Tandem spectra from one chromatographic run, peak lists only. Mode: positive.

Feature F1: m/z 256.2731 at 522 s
    [69.077,25]
    [70.070,37]
    [83.091,53]
    [84.087,98]
    [98.102,52]
    [126.132,30]
    [238.257,100]
    [239.263,21]

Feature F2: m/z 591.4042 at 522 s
    [99.088,36]
    [115.078,43]
    [117.095,92]
    [121.107,32]
    [133.089,64]
    [175.138,100]
    [213.126,30]
    [331.216,36]
    [389.250,67]
    [437.230,38]
    [447.293,85]
    [448.298,40]
    [451.262,35]
    [469.292,36]
    [495.287,35]
    [505.335,65]
    [509.305,29]
    [563.378,34]
    [588.380,50]
    [588.430,36]
    [589.395,45]
    [589.686,42]

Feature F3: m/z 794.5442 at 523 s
    [87.050,19]
    [99.086,20]
    [103.044,33]
    [108.091,44]
    [115.081,23]
    [117.096,93]
    [137.112,21]
    [157.109,26]
    [157.127,38]
    [175.138,100]
    [186.128,26]
    [233.178,29]
    [347.170,20]
    [389.255,31]
    [447.293,32]
    [463.254,18]
    [579.333,19]
    [753.462,23]
    [791.509,54]
    [791.846,47]
    [792.183,46]
    [792.514,26]

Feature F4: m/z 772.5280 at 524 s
    [87.048,35]
    [99.087,47]
    [103.043,25]
    [108.091,65]
    [115.081,54]
    [117.096,100]
    [137.111,23]
    [157.109,38]
    [157.126,51]
    [175.139,95]
    [186.129,25]
    [215.154,21]
    [233.179,67]
    [389.257,28]
    [419.228,28]
    [447.298,48]
    [477.265,28]
    [593.354,36]
    [651.391,25]
    [709.430,32]
    [767.478,44]
    [768.474,25]

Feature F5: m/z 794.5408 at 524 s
    [81.037,17]
    [87.049,22]
    [99.085,23]
    [103.043,16]
    [108.091,21]
    [115.080,21]
    [117.095,100]
    [157.109,30]
    [157.127,36]
    [175.137,75]
    [186.126,20]
    [233.178,29]
    [389.253,34]
    [405.212,17]
    [447.294,25]
    [463.255,23]
    [505.337,18]
    [563.374,16]
    [695.415,21]
    [791.512,23]
    [791.841,18]
    [792.186,18]

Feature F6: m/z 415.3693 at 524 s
    [151.080,100]
    [152.083,13]
    [177.095,4]
    [191.112,23]
    [192.114,4]
    [205.126,4]
    [219.102,4]
    [235.102,4]

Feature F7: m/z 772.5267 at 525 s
    [87.050,19]
    [99.086,50]
    [103.045,22]
    [108.091,41]
    [115.080,31]
    [117.095,100]
    [137.112,32]
    [157.108,39]
    [157.125,33]
    [175.136,77]
    [233.178,38]
    [255.159,17]
    [389.253,40]
    [419.228,22]
    [447.296,26]
    [477.273,21]
    [505.336,20]
    [535.310,29]
    [593.352,23]
    [651.396,31]
    [709.441,21]
    [744.009,17]

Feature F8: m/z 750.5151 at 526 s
    [87.051,9]
    [99.086,9]
    [103.044,7]
    [108.091,12]
    [115.081,11]
    [117.096,20]
    [157.127,17]
    [175.137,23]
    [186.127,10]
    [233.180,10]
    [389.253,8]
    [433.240,9]
    [447.298,13]
    [491.281,11]
    [607.361,7]
    [665.413,7]
    [723.451,8]
    [747.485,76]
    [747.818,100]
    [748.153,58]
    [748.490,29]
    [748.817,16]

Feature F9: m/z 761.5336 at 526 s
    [87.049,22]
    [99.084,31]
    [103.044,35]
    [115.081,20]
    [117.096,45]
    [147.071,21]
    [157.126,39]
    [175.136,41]
    [361.186,36]
    [419.229,33]
    [447.292,20]
    [477.269,21]
    [535.307,25]
    [593.355,37]
    [651.391,30]
    [702.798,23]
    [709.437,43]
    [757.986,60]
    [758.498,100]
    [758.998,48]
    [759.516,64]
    [759.859,73]

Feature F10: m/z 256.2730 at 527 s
    [69.076,23]
    [70.069,18]
    [81.076,8]
    [83.091,32]
    [84.086,100]
    [85.089,7]
    [95.090,27]
    [97.107,13]
    [98.099,11]
    [112.115,7]
    [140.147,9]
    [224.239,11]
    [238.257,60]
    [239.258,10]

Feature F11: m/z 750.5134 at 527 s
    [87.050,8]
    [103.044,11]
    [108.091,10]
    [115.081,11]
    [117.096,25]
    [157.128,12]
    [175.137,20]
    [233.179,14]
    [375.202,10]
    [389.253,7]
    [433.241,12]
    [447.294,14]
    [505.338,8]
    [549.331,7]
    [607.374,8]
    [665.412,8]
    [723.450,9]
    [747.487,83]
    [747.818,100]
    [748.155,66]
    [748.489,36]
    [748.819,18]

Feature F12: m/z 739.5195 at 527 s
    [103.044,45]
    [115.080,30]
    [117.096,100]
    [157.126,32]
    [175.137,71]
    [375.201,36]
    [380.248,38]
    [389.257,51]
    [409.270,42]
    [433.240,73]
    [438.295,43]
    [447.299,46]
    [467.316,40]
    [491.286,49]
    [496.333,34]
    [549.328,38]
    [607.369,42]
    [665.412,46]
    [723.457,35]
    [736.497,56]
    [736.999,41]
    [737.501,50]

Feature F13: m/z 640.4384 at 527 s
    [87.050,87]
    [89.064,34]
    [99.085,49]
    [115.082,46]
    [117.096,100]
    [133.090,49]
    [144.084,31]
    [157.107,41]
    [157.128,45]
    [175.137,74]
    [177.120,28]
    [233.180,28]
    [313.201,32]
    [447.293,74]
    [505.338,35]
    [525.287,33]
    [563.375,28]
    [583.337,51]
    [607.395,29]
    [637.404,74]
    [637.726,45]
    [638.409,38]

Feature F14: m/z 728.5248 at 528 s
    [87.050,51]
    [99.086,38]
    [108.091,100]
    [115.079,55]
    [117.096,95]
    [133.091,21]
    [137.111,44]
    [157.127,69]
    [166.132,40]
    [175.136,88]
    [177.119,32]
    [186.127,19]
    [233.178,44]
    [291.218,16]
    [306.279,17]
    [389.255,28]
    [447.294,20]
    [448.301,15]
    [505.339,19]
    [563.376,19]
    [679.453,15]
    [726.443,14]

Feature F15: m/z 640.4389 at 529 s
    [87.050,39]
    [89.065,36]
    [99.086,48]
    [115.078,35]
    [117.096,100]
    [133.091,45]
    [157.106,24]
    [157.127,33]
    [175.136,58]
    [177.116,29]
    [389.254,65]
    [447.294,52]
    [448.294,28]
    [455.269,29]
    [505.339,42]
    [513.317,34]
    [563.376,36]
    [585.739,26]
    [621.423,27]
    [637.388,34]
    [638.071,30]
    [638.715,27]

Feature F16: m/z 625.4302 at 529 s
    [477.991,4]
    [540.008,9]
    [558.017,3]
    [622.031,100]
    [623.034,23]

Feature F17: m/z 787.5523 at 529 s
    [87.051,15]
    [99.086,22]
    [108.091,31]
    [115.080,25]
    [117.096,100]
    [133.091,16]
    [157.107,14]
    [157.126,27]
    [175.136,58]
    [186.128,19]
    [233.179,31]
    [313.202,12]
    [389.254,25]
    [391.236,21]
    [447.298,18]
    [507.317,12]
    [563.376,20]
    [565.361,18]
    [621.421,12]
    [623.400,18]
    [681.441,16]
    [733.478,11]

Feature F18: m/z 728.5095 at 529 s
    [87.049,20]
    [99.085,38]
    [108.090,36]
    [115.082,28]
    [117.060,23]
    [117.096,100]
    [133.091,23]
    [137.112,28]
    [157.127,49]
    [166.132,20]
    [175.137,74]
    [186.127,23]
    [233.179,49]
    [306.283,23]
    [389.253,50]
    [447.262,20]
    [447.296,23]
    [505.334,28]
    [563.375,25]
    [621.419,22]
    [699.481,31]
    [699.979,27]

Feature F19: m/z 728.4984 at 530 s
    [87.050,31]
    [99.086,47]
    [108.091,70]
    [115.081,35]
    [117.096,100]
    [137.112,29]
    [157.127,53]
    [175.137,56]
    [186.128,30]
    [233.179,57]
    [389.225,28]
    [389.251,35]
    [447.262,34]
    [447.297,37]
    [505.334,32]
    [563.377,37]
    [621.386,27]
    [621.424,26]
    [699.476,38]
    [699.985,28]
    [703.460,31]
    [703.800,42]

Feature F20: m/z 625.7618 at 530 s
    [89.064,6]
    [115.080,5]
    [117.096,14]
    [133.091,6]
    [157.128,4]
    [175.137,4]
    [233.180,5]
    [331.213,5]
    [389.254,8]
    [447.294,9]
    [475.997,6]
    [477.992,6]
    [505.336,7]
    [540.008,16]
    [541.008,9]
    [558.018,5]
    [571.053,5]
    [621.422,5]
    [622.029,91]
    [623.034,100]
    [623.400,5]
    [624.036,16]

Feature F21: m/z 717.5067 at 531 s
    [87.050,28]
    [99.085,40]
    [115.079,47]
    [117.059,73]
    [117.096,81]
    [133.090,40]
    [157.127,52]
    [175.101,31]
    [175.138,66]
    [233.179,49]
    [313.204,28]
    [389.219,58]
    [447.256,100]
    [505.300,69]
    [506.307,25]
    [563.347,79]
    [621.384,63]
    [622.389,32]
    [679.423,92]
    [680.437,31]
    [714.474,49]
    [714.987,27]

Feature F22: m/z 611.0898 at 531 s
    [87.049,32]
    [89.065,25]
    [99.085,24]
    [108.090,20]
    [115.079,28]
    [117.096,80]
    [133.091,50]
    [157.108,21]
    [157.128,22]
    [175.136,50]
    [389.255,44]
    [437.237,31]
    [447.293,33]
    [448.298,21]
    [451.253,23]
    [495.280,33]
    [505.334,33]
    [553.324,21]
    [563.377,22]
    [567.331,22]
    [608.055,24]
    [609.343,100]

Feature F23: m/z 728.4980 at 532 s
    [87.050,31]
    [99.085,23]
    [108.091,40]
    [115.080,27]
    [117.096,100]
    [157.127,36]
    [175.138,59]
    [186.128,20]
    [233.178,35]
    [313.203,19]
    [389.256,44]
    [447.255,23]
    [447.298,40]
    [505.339,48]
    [563.342,21]
    [563.380,24]
    [621.394,24]
    [679.441,23]
    [699.480,40]
    [699.983,18]
    [703.459,17]
    [703.795,18]

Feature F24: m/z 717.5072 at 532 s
    [87.049,32]
    [99.085,38]
    [115.080,29]
    [117.059,71]
    [117.095,92]
    [157.125,41]
    [175.101,55]
    [175.137,74]
    [233.180,28]
    [331.174,22]
    [389.216,55]
    [389.252,25]
    [390.222,22]
    [447.258,80]
    [505.302,61]
    [506.316,27]
    [563.345,100]
    [564.345,24]
    [621.380,59]
    [679.426,74]
    [714.472,22]
    [714.976,25]

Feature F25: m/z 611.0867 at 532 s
    [87.050,28]
    [89.066,36]
    [99.088,23]
    [115.081,27]
    [117.095,76]
    [133.090,26]
    [144.082,20]
    [157.127,28]
    [175.138,45]
    [233.179,22]
    [313.203,22]
    [331.211,25]
    [389.255,57]
    [393.211,27]
    [437.242,31]
    [447.295,52]
    [451.251,21]
    [505.336,48]
    [553.328,19]
    [556.350,21]
    [608.723,25]
    [609.340,100]

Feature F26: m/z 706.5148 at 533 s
    [87.049,4]
    [99.085,4]
    [108.090,7]
    [117.096,9]
    [137.113,5]
    [157.126,6]
    [175.137,9]
    [233.177,5]
    [644.435,4]
    [648.765,3]
    [649.115,4]
    [688.784,3]
    [703.461,89]
    [703.795,100]
    [704.130,66]
    [704.460,26]
    [704.794,11]

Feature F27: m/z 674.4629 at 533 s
    [89.064,9]
    [99.087,4]
    [108.090,6]
    [115.079,6]
    [117.095,10]
    [133.090,9]
    [157.126,6]
    [175.139,12]
    [177.117,9]
    [393.216,6]
    [567.338,4]
    [614.751,8]
    [615.417,5]
    [641.438,8]
    [653.409,6]
    [670.453,6]
    [670.959,100]
    [671.462,62]
    [671.747,8]
    [671.961,24]
    [672.094,7]
    [672.444,7]

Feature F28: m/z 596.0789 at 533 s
    [89.066,27]
    [99.088,28]
    [115.080,31]
    [117.095,100]
    [133.091,87]
    [157.127,43]
    [175.135,63]
    [177.118,27]
    [331.212,26]
    [349.186,42]
    [371.240,31]
    [389.250,96]
    [393.214,57]
    [418.254,25]
    [429.289,35]
    [447.291,56]
    [451.251,33]
    [505.340,38]
    [509.298,56]
    [563.373,33]
    [567.337,38]
    [593.377,30]

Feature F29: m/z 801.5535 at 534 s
    [87.048,42]
    [99.085,31]
    [108.092,62]
    [115.080,27]
    [117.096,100]
    [137.111,34]
    [157.127,59]
    [175.137,92]
    [186.127,32]
    [233.179,33]
    [313.201,16]
    [389.257,55]
    [419.226,23]
    [447.295,42]
    [505.335,23]
    [535.313,16]
    [593.356,25]
    [621.415,16]
    [651.388,23]
    [709.437,27]
    [767.465,26]
    [781.507,16]

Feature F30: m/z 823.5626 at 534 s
    [87.049,30]
    [99.084,30]
    [108.089,26]
    [115.080,37]
    [117.096,99]
    [157.108,53]
    [157.128,63]
    [175.138,100]
    [186.129,41]
    [233.180,52]
    [389.254,41]
    [405.213,23]
    [447.296,43]
    [505.339,29]
    [563.381,31]
    [621.421,21]
    [637.377,38]
    [695.420,31]
    [753.457,25]
    [811.500,38]
    [821.566,24]
    [822.018,25]

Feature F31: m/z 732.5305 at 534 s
    [87.049,7]
    [99.085,6]
    [108.091,13]
    [115.080,11]
    [117.096,22]
    [137.113,6]
    [157.126,10]
    [175.137,16]
    [233.178,9]
    [389.253,9]
    [419.265,6]
    [447.296,10]
    [505.337,11]
    [563.383,7]
    [593.393,6]
    [679.461,7]
    [699.983,6]
    [728.482,11]
    [728.983,100]
    [729.485,78]
    [729.985,23]
    [730.491,9]

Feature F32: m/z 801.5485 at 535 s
    [87.049,18]
    [99.086,35]
    [103.044,34]
    [108.091,28]
    [115.081,29]
    [117.096,100]
    [137.111,16]
    [157.127,44]
    [175.137,76]
    [186.128,20]
    [233.178,37]
    [361.187,16]
    [389.251,22]
    [447.294,38]
    [505.335,17]
    [535.311,19]
    [593.351,20]
    [651.395,23]
    [679.456,15]
    [709.436,19]
    [767.485,28]
    [781.514,18]

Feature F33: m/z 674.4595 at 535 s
    [87.049,18]
    [89.066,16]
    [99.084,12]
    [108.091,12]
    [115.081,10]
    [117.095,21]
    [133.092,18]
    [157.125,13]
    [175.137,14]
    [177.116,14]
    [389.248,10]
    [447.295,13]
    [614.748,16]
    [615.088,15]
    [619.753,13]
    [670.960,100]
    [671.462,68]
    [671.750,12]
    [671.958,33]
    [672.096,9]
    [672.428,17]
    [672.734,10]

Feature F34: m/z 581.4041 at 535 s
    [89.064,12]
    [99.086,25]
    [115.079,19]
    [117.097,43]
    [133.091,40]
    [175.137,33]
    [299.141,100]
    [305.159,19]
    [313.199,17]
    [331.215,14]
    [349.189,25]
    [371.241,14]
    [389.246,17]
    [396.242,13]
    [407.230,29]
    [447.293,34]
    [448.300,13]
    [505.336,32]
    [506.334,12]
    [523.306,23]
    [563.372,16]
    [579.378,15]

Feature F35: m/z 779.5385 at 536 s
    [87.049,39]
    [99.086,27]
    [103.044,31]
    [108.091,74]
    [115.079,52]
    [117.096,100]
    [137.112,35]
    [157.126,45]
    [175.138,77]
    [186.129,19]
    [215.148,20]
    [233.179,49]
    [331.214,20]
    [375.202,26]
    [389.254,31]
    [447.293,34]
    [491.284,20]
    [505.337,24]
    [549.328,23]
    [665.408,26]
    [693.990,21]
    [723.453,22]

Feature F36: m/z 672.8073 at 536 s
    [87.049,7]
    [99.085,5]
    [108.090,3]
    [115.081,6]
    [117.096,12]
    [133.091,6]
    [157.125,5]
    [177.120,3]
    [389.258,4]
    [447.298,5]
    [505.331,4]
    [569.308,3]
    [614.744,6]
    [615.079,3]
    [669.102,3]
    [669.442,13]
    [669.774,8]
    [669.948,14]
    [670.458,100]
    [670.707,11]
    [670.959,77]
    [671.207,4]

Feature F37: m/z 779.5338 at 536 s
    [87.050,32]
    [99.086,35]
    [103.045,23]
    [108.091,46]
    [115.080,43]
    [117.096,100]
    [157.107,37]
    [157.127,71]
    [175.137,88]
    [186.128,21]
    [215.150,25]
    [233.180,43]
    [389.252,25]
    [447.297,36]
    [491.285,23]
    [505.335,31]
    [549.331,24]
    [563.381,20]
    [607.370,31]
    [693.989,20]
    [723.458,30]
    [750.510,26]

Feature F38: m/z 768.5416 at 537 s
    [99.085,10]
    [103.045,8]
    [115.080,10]
    [117.095,24]
    [157.127,10]
    [175.137,17]
    [233.179,9]
    [313.202,6]
    [375.203,11]
    [433.245,17]
    [447.297,8]
    [491.287,12]
    [549.327,17]
    [607.368,13]
    [665.412,15]
    [723.450,18]
    [724.457,6]
    [765.516,33]
    [766.017,22]
    [766.520,16]
    [766.833,100]
    [767.016,6]

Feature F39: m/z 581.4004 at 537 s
    [286.138,3]
    [299.143,100]
    [300.144,5]

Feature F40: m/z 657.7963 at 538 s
    [87.049,32]
    [89.064,36]
    [99.086,42]
    [115.081,62]
    [117.096,100]
    [133.092,60]
    [157.126,40]
    [175.138,68]
    [233.177,32]
    [371.239,37]
    [389.251,51]
    [433.278,25]
    [447.294,70]
    [505.337,47]
    [525.294,30]
    [563.371,31]
    [619.405,26]
    [641.379,41]
    [654.418,25]
    [654.763,44]
    [655.093,26]
    [655.426,59]

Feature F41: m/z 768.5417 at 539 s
    [87.051,15]
    [99.086,14]
    [103.045,12]
    [108.090,18]
    [115.080,19]
    [117.097,28]
    [157.127,26]
    [175.136,27]
    [179.101,11]
    [233.180,15]
    [375.201,17]
    [433.243,25]
    [491.289,20]
    [549.325,18]
    [607.369,17]
    [665.412,20]
    [723.460,22]
    [764.992,15]
    [765.514,38]
    [766.020,30]
    [766.503,25]
    [766.834,100]

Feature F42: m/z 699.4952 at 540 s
    [89.066,26]
    [99.087,26]
    [108.090,18]
    [115.081,41]
    [117.096,100]
    [133.091,31]
    [157.127,40]
    [175.137,78]
    [186.128,34]
    [233.178,41]
    [313.202,31]
    [331.211,26]
    [389.253,77]
    [390.257,19]
    [447.294,74]
    [448.294,25]
    [505.336,68]
    [563.380,58]
    [621.415,44]
    [674.110,23]
    [679.453,34]
    [697.434,23]

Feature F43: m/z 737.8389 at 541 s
    [108.091,56]
    [115.080,29]
    [117.095,66]
    [137.112,36]
    [157.125,43]
    [175.137,68]
    [186.128,31]
    [233.180,36]
    [380.250,37]
    [380.748,28]
    [389.254,34]
    [409.270,32]
    [438.289,43]
    [447.297,44]
    [467.312,55]
    [467.812,30]
    [496.333,46]
    [505.339,27]
    [525.355,39]
    [554.374,29]
    [735.487,100]
    [735.991,55]

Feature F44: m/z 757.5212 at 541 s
    [99.087,66]
    [108.091,37]
    [115.081,48]
    [117.095,100]
    [132.108,38]
    [157.110,62]
    [175.137,56]
    [186.129,43]
    [233.178,47]
    [331.214,42]
    [389.251,84]
    [447.262,38]
    [447.290,51]
    [505.339,51]
    [563.345,37]
    [563.374,44]
    [621.410,45]
    [728.507,53]
    [729.001,49]
    [737.486,88]
    [737.820,42]
    [738.153,36]

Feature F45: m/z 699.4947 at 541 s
    [87.050,25]
    [89.065,29]
    [99.086,21]
    [115.079,29]
    [117.096,97]
    [133.092,45]
    [144.080,24]
    [157.126,34]
    [175.137,65]
    [177.118,19]
    [186.129,24]
    [233.178,36]
    [313.202,25]
    [331.213,33]
    [371.242,19]
    [389.255,66]
    [447.295,100]
    [505.336,66]
    [563.374,56]
    [621.422,41]
    [622.421,20]
    [679.457,34]

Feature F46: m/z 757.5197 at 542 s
    [99.086,25]
    [115.079,47]
    [117.095,100]
    [132.109,30]
    [157.111,30]
    [175.136,94]
    [186.128,40]
    [233.178,36]
    [331.212,26]
    [389.219,26]
    [389.250,37]
    [447.259,49]
    [447.295,61]
    [505.298,36]
    [505.332,54]
    [563.338,37]
    [621.379,28]
    [621.423,22]
    [679.449,28]
    [728.500,50]
    [737.479,68]
    [738.157,26]

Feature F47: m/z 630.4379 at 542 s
    [87.050,30]
    [99.085,34]
    [108.092,31]
    [115.080,33]
    [117.096,68]
    [133.090,49]
    [157.127,34]
    [175.137,56]
    [177.117,32]
    [223.066,35]
    [285.014,29]
    [331.106,42]
    [355.073,100]
    [389.251,54]
    [393.211,29]
    [437.239,31]
    [447.294,38]
    [563.382,29]
    [627.452,30]
    [628.409,49]
    [628.653,52]
    [628.910,33]

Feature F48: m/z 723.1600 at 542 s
    [87.050,19]
    [99.085,14]
    [108.091,12]
    [115.080,18]
    [117.096,41]
    [133.091,15]
    [144.082,12]
    [157.127,14]
    [166.093,8]
    [175.137,35]
    [176.143,8]
    [177.118,8]
    [233.176,12]
    [579.369,8]
    [663.446,16]
    [663.781,12]
    [668.451,10]
    [681.441,8]
    [720.460,8]
    [720.492,10]
    [720.997,14]
    [721.491,100]

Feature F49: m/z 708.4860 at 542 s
    [89.065,9]
    [99.086,10]
    [115.079,11]
    [117.096,18]
    [133.091,16]
    [144.081,9]
    [157.126,15]
    [166.093,13]
    [175.136,14]
    [177.115,10]
    [233.178,10]
    [403.246,9]
    [648.777,10]
    [649.101,9]
    [649.441,10]
    [653.429,9]
    [670.458,17]
    [670.959,12]
    [705.779,11]
    [706.469,100]
    [706.742,9]
    [706.971,71]

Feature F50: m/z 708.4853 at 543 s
    [89.065,16]
    [115.080,19]
    [117.096,49]
    [133.091,37]
    [144.082,20]
    [157.128,19]
    [175.136,25]
    [177.117,27]
    [233.176,13]
    [349.192,14]
    [393.216,12]
    [648.770,17]
    [649.104,18]
    [654.094,12]
    [654.424,11]
    [670.461,22]
    [670.962,12]
    [671.469,11]
    [705.446,17]
    [706.111,13]
    [706.469,100]
    [706.970,89]

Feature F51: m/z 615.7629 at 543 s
    [87.049,29]
    [89.064,47]
    [115.079,29]
    [117.095,100]
    [133.089,51]
    [175.137,70]
    [177.116,29]
    [223.065,50]
    [233.179,27]
    [285.013,31]
    [287.009,27]
    [355.072,69]
    [356.072,51]
    [357.072,77]
    [358.071,38]
    [361.035,30]
    [389.255,53]
    [393.212,36]
    [447.294,53]
    [505.335,44]
    [563.367,40]
    [567.343,26]

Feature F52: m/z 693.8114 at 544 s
    [87.049,28]
    [89.066,32]
    [99.086,71]
    [117.096,100]
    [133.090,71]
    [157.127,69]
    [175.136,82]
    [177.119,38]
    [233.179,33]
    [389.249,37]
    [421.240,29]
    [447.295,43]
    [505.330,36]
    [563.374,37]
    [609.384,29]
    [621.419,38]
    [633.150,32]
    [634.091,39]
    [634.434,49]
    [635.098,31]
    [653.402,30]
    [691.457,34]

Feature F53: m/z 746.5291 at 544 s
    [99.085,5]
    [108.091,5]
    [115.080,7]
    [117.059,8]
    [117.096,14]
    [132.106,5]
    [157.127,7]
    [175.138,10]
    [233.179,6]
    [389.218,7]
    [389.249,7]
    [447.263,8]
    [447.296,8]
    [467.311,5]
    [505.306,7]
    [563.342,6]
    [621.382,6]
    [679.456,6]
    [693.462,6]
    [737.475,7]
    [743.494,5]
    [744.848,100]

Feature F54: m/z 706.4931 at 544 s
    [89.066,35]
    [99.085,30]
    [115.080,58]
    [117.096,96]
    [133.091,100]
    [144.082,52]
    [175.137,60]
    [177.117,65]
    [233.177,29]
    [393.214,47]
    [433.268,26]
    [447.297,35]
    [463.289,27]
    [637.410,34]
    [648.766,74]
    [649.100,62]
    [649.438,63]
    [670.460,37]
    [697.446,33]
    [703.127,52]
    [703.457,69]
    [704.132,33]

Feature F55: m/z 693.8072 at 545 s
    [87.050,38]
    [89.065,36]
    [99.086,50]
    [115.080,41]
    [117.096,100]
    [133.092,51]
    [144.082,46]
    [157.127,67]
    [175.136,33]
    [177.116,62]
    [233.178,34]
    [389.247,34]
    [447.293,46]
    [505.331,46]
    [521.326,29]
    [579.367,29]
    [623.397,31]
    [634.093,48]
    [634.428,75]
    [680.094,28]
    [690.770,34]
    [691.108,31]

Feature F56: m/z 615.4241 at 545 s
    [87.050,45]
    [115.080,43]
    [117.095,100]
    [133.091,50]
    [175.138,78]
    [223.067,44]
    [225.064,27]
    [233.178,32]
    [285.012,34]
    [313.204,31]
    [349.185,36]
    [355.073,63]
    [356.076,59]
    [357.072,65]
    [371.244,31]
    [389.253,71]
    [447.295,69]
    [451.251,35]
    [476.297,43]
    [505.333,53]
    [563.377,60]
    [567.331,37]

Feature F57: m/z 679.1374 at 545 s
    [87.048,37]
    [89.066,43]
    [99.087,54]
    [115.080,64]
    [117.096,100]
    [133.091,88]
    [144.082,38]
    [157.128,55]
    [166.095,25]
    [175.136,80]
    [177.117,55]
    [233.179,35]
    [389.252,26]
    [447.292,35]
    [619.419,48]
    [667.420,29]
    [676.098,40]
    [676.183,25]
    [676.430,44]
    [676.760,44]
    [677.094,27]
    [677.446,27]

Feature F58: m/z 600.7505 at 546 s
    [87.050,23]
    [89.066,33]
    [99.086,26]
    [115.082,32]
    [117.096,100]
    [133.091,35]
    [175.137,73]
    [177.119,21]
    [233.179,24]
    [331.212,26]
    [349.183,38]
    [363.199,29]
    [389.254,53]
    [407.228,22]
    [447.296,58]
    [465.267,24]
    [505.336,33]
    [523.312,38]
    [563.376,28]
    [581.353,49]
    [598.047,22]
    [598.408,35]

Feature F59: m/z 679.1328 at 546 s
    [87.049,53]
    [89.066,43]
    [99.085,53]
    [108.091,28]
    [115.080,45]
    [117.096,100]
    [133.090,87]
    [144.083,26]
    [157.127,37]
    [175.137,50]
    [177.116,27]
    [349.189,26]
    [419.268,25]
    [447.292,29]
    [449.271,27]
    [505.336,29]
    [675.936,25]
    [676.174,26]
    [676.438,49]
    [676.762,42]
    [677.107,25]
    [677.439,37]

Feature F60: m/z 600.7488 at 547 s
    [87.049,32]
    [89.065,38]
    [99.085,51]
    [117.096,87]
    [133.090,34]
    [175.138,47]
    [233.179,34]
    [255.160,31]
    [305.160,33]
    [313.200,38]
    [349.186,45]
    [363.199,32]
    [389.255,55]
    [407.230,34]
    [447.299,100]
    [465.269,31]
    [505.335,50]
    [523.315,32]
    [563.377,49]
    [570.373,30]
    [581.358,30]
    [598.382,41]

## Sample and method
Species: Mus musculus
Acquired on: impact
Study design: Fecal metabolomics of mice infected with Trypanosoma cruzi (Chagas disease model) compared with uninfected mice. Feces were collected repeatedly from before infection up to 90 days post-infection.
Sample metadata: health: Chagas disease (infected); extract: 50% methanol; infection phase: post; method: LC-MS C18 positive ESI, maXis Impact; material: feces; time: day 35 post-infection; latitude and longitude as deposited: 32.84 N, 117.26 W; treatment: Trypanosoma cruzi infection (CL+Luc)
